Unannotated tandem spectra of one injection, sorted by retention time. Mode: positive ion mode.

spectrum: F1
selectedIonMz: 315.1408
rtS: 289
mass_to_charge: [69.0332, 107.0854, 133.0647, 165.0755]
h: [4, 12, 100, 17]

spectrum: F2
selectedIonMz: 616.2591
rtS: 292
mass_to_charge: [135.0807, 184.0491, 299.1483, 318.1227, 321.1306]
h: [6, 14, 10, 4, 100]

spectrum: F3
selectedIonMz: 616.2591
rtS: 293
mass_to_charge: [135.0806, 165.0750, 184.0490, 251.0865, 299.1482, 318.1232, 321.1306]
h: [8, 10, 16, 4, 17, 3, 100]

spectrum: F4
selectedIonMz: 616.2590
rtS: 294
mass_to_charge: [135.0801, 165.0756, 184.0490, 251.0861, 299.1487, 316.1740, 321.1306]
h: [11, 13, 15, 5, 25, 5, 100]

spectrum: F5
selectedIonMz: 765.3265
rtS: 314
mass_to_charge: [184.0486, 251.0858, 318.1220, 467.1928, 616.2654]
h: [92, 100, 29, 78, 5]

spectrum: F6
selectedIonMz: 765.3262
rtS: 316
mass_to_charge: [184.0487, 251.0856, 318.1227, 467.1936, 616.7647]
h: [96, 100, 35, 73, 4]

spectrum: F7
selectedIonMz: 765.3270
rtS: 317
mass_to_charge: [184.0486, 251.0857, 318.1220, 467.1927, 616.7683]
h: [100, 96, 26, 68, 3]

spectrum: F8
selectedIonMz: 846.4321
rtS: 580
mass_to_charge: [107.0850, 119.0848, 135.0800, 281.1379, 415.2110, 432.2375, 437.1937]
h: [2, 100, 35, 9, 57, 12, 5]

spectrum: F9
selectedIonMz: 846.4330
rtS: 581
mass_to_charge: [107.0847, 119.0849, 135.0797, 281.1386, 415.2112, 432.2381, 437.1928]
h: [2, 100, 41, 10, 55, 12, 6]

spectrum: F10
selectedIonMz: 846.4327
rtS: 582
mass_to_charge: [69.0333, 85.0280, 107.0850, 119.0849, 135.0798, 147.0647, 281.1382, 415.2110, 432.2371, 437.1932]
h: [1, 1, 2, 100, 39, 5, 9, 42, 9, 5]

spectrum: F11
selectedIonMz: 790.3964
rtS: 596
mass_to_charge: [175.0155, 331.1303, 387.1930, 404.2200, 409.1746]
h: [2, 60, 100, 12, 5]

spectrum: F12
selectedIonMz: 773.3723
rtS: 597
mass_to_charge: [83.0481, 175.0152, 331.1304, 387.1929, 773.3745]
h: [3, 13, 97, 100, 4]

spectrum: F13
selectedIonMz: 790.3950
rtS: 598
mass_to_charge: [175.0157, 331.1303, 387.1929, 404.2193, 409.1754]
h: [2, 59, 100, 11, 5]

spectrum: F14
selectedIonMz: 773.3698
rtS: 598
mass_to_charge: [83.0482, 175.0149, 331.1308, 387.1929, 773.3781]
h: [3, 11, 100, 91, 5]

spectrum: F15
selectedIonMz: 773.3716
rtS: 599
mass_to_charge: [83.0498, 175.0151, 331.1303, 387.1927, 773.3777]
h: [4, 14, 100, 95, 6]

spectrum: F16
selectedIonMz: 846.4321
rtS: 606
mass_to_charge: [69.0330, 119.0850, 135.0798, 281.1390, 415.2110, 432.2379, 437.1928]
h: [1, 100, 34, 11, 52, 18, 12]

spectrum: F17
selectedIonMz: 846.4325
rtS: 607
mass_to_charge: [69.0332, 107.0846, 119.0848, 129.0543, 135.0797, 281.1382, 415.2110, 432.2364, 437.1934]
h: [1, 2, 100, 5, 35, 11, 53, 21, 9]

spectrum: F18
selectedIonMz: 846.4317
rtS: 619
mass_to_charge: [107.0853, 119.0848, 135.0798, 281.1379, 415.2108, 432.2386, 437.1939]
h: [3, 100, 36, 10, 58, 10, 14]

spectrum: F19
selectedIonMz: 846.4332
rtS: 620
mass_to_charge: [107.0854, 119.0851, 135.0800, 281.1385, 415.2114, 432.2386, 437.1940]
h: [3, 100, 32, 10, 57, 8, 15]

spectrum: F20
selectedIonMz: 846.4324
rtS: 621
mass_to_charge: [107.0845, 119.0850, 135.0802, 415.2113, 432.2383, 437.1943]
h: [2, 100, 34, 54, 5, 13]

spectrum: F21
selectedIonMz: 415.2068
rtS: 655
mass_to_charge: [200.1999, 281.1361, 353.2686, 415.2104]
h: [4, 5, 4, 100]

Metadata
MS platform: impact II
Sample: material: pyrazine N-oxide standard; run type: standard
Project: Burkholderia trimethoprim SCFM2vsLB
Tags: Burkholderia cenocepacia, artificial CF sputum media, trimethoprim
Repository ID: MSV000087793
